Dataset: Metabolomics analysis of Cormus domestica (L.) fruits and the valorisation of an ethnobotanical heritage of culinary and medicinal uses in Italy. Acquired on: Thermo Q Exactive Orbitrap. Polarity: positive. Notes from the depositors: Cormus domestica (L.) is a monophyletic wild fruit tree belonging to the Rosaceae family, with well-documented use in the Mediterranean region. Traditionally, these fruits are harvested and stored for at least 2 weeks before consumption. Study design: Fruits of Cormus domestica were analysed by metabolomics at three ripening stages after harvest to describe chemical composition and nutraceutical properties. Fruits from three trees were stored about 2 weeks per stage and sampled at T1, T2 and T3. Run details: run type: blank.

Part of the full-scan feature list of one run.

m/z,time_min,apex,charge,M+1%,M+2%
249.1093,11.40,3.0e5,-,-,-
159.0152,11.40,3.3e5,-,-,-
142.0836,11.40,3.2e5,-,-,-
167.0675,11.41,4.1e5,-,-,-
131.9951,11.41,4.0e5,-,-,-
159.0149,11.41,3.3e5,-,-,-
287.1322,11.41,2.8e5,-,-,-
158.0962,11.42,3.5e5,-,-,-
165.9876,11.42,3.2e5,-,-,-
243.2872,11.42,2.8e5,-,-,-
123.0915,11.42,2.8e5,-,-,-
262.9157,11.42,3.5e5,-,-,-
221.9375,11.42,2.8e5,-,-,-
385.3068,11.43,3.6e5,-,-,-
193.1308,11.43,3.0e5,-,-,-
104.0704,11.44,3.0e5,-,-,-
165.0880,11.44,3.6e5,-,-,-
851.7084,11.45,6.2e5,1,67,-
425.3613,11.45,6.0e5,-,-,-
135.9996,11.45,3.1e5,-,-,-
149.0228,11.45,1.8e6,-,-,-
156.9538,11.45,3.4e5,-,-,-
128.0680,11.45,3.3e5,-,-,-
337.2711,11.45,2.8e5,-,-,-
241.1042,11.45,2.8e5,-,-,-
257.1356,11.45,2.8e5,-,-,-
269.2470,11.45,2.7e5,-,-,-
372.8811,11.45,2.7e5,-,-,-
199.1689,11.45,2.6e5,-,-,-
162.9914,11.46,1.1e6,-,-,-
149.0061,11.46,8.4e5,-,-,-
262.9921,11.46,3.2e5,-,-,-
106.9635,11.46,3.1e5,-,-,-
132.1016,11.47,3.4e5,-,-,-
153.0700,11.47,2.6e5,-,-,-
139.1115,11.48,3.3e5,-,-,-
160.0453,11.48,2.7e5,-,-,-
117.1466,11.48,2.7e5,-,-,-
517.3467,11.49,9.1e5,-,-,-
875.7298,11.49,8.6e5,-,-,-
511.3299,11.49,8.2e5,-,-,-
486.4510,11.49,6.9e5,-,-,-
839.6361,11.49,5.1e5,-,-,-
421.3286,11.49,4.5e5,-,-,-
94.0650,11.49,2.6e5,-,-,-
444.4041,11.49,2.1e6,1,31,-
488.4301,11.49,5.4e5,-,-,-
228.2318,11.49,5.0e5,-,-,-
257.2664,11.49,3.8e5,-,-,-
137.0579,11.49,2.7e5,-,-,-
362.2406,11.49,2.7e5,-,-,-
207.0014,11.49,2.6e5,-,-,-
374.3388,11.50,2.1e6,1,20,-
149.0229,11.50,1.7e6,-,-,-
411.4302,11.50,5.4e5,-,-,-
133.0396,11.50,3.2e5,-,-,-
337.1980,11.50,2.8e5,-,-,-
536.1645,11.50,1.5e6,1,44,-
541.1198,11.50,8.2e5,-,-,-
262.9157,11.50,3.4e5,-,-,-
243.2871,11.51,3.0e5,-,-,-
287.1323,11.51,2.9e5,-,-,-
333.0483,11.51,3.1e5,-,-,-
178.9746,11.51,2.7e5,-,-,-
420.8845,11.52,3.3e5,-,-,-
814.6966,11.52,3.2e5,-,-,-
554.8541,11.52,2.8e5,-,-,-
128.0680,11.52,2.8e5,-,-,-
146.0810,11.52,2.7e5,-,-,-
210.9054,11.52,2.6e5,-,-,-
492.4043,11.53,2.9e5,-,-,-
100.0755,11.53,2.8e5,-,-,-
581.4377,11.53,5.3e5,-,-,-
255.1489,11.53,3.9e5,-,-,-
135.9924,11.53,2.6e5,-,-,-
321.2397,11.54,3.6e5,-,-,-
374.8581,11.54,3.1e5,-,-,-
162.9915,11.54,1.0e6,-,-,-
217.0468,11.54,4.3e5,-,-,-
172.1330,11.54,3.8e5,-,-,-
155.1067,11.54,3.2e5,-,-,-
240.9023,11.54,3.2e5,-,-,-
289.9250,11.54,3.2e5,-,-,-
161.9856,11.54,2.8e5,-,-,-
111.0802,11.54,2.6e5,-,-,-
372.8815,11.55,3.5e5,-,-,-
133.0394,11.55,2.9e5,-,-,-
199.1689,11.55,2.9e5,-,-,-
517.3469,11.55,5.2e5,-,-,-
225.1455,11.55,3.5e5,-,-,-
120.9589,11.55,2.9e5,-,-,-
201.0234,11.55,2.8e5,-,-,-
472.4354,11.56,1.3e6,1,47,-
465.3333,11.56,1.3e6,1,32,-
486.4511,11.56,5.6e5,-,-,-
839.6363,11.56,4.0e5,-,-,-
178.9745,11.56,2.8e5,-,-,-
162.9497,11.56,2.8e5,-,-,-
149.0196,11.56,5.5e5,-,-,-
83.0102,11.56,4.1e5,-,-,-
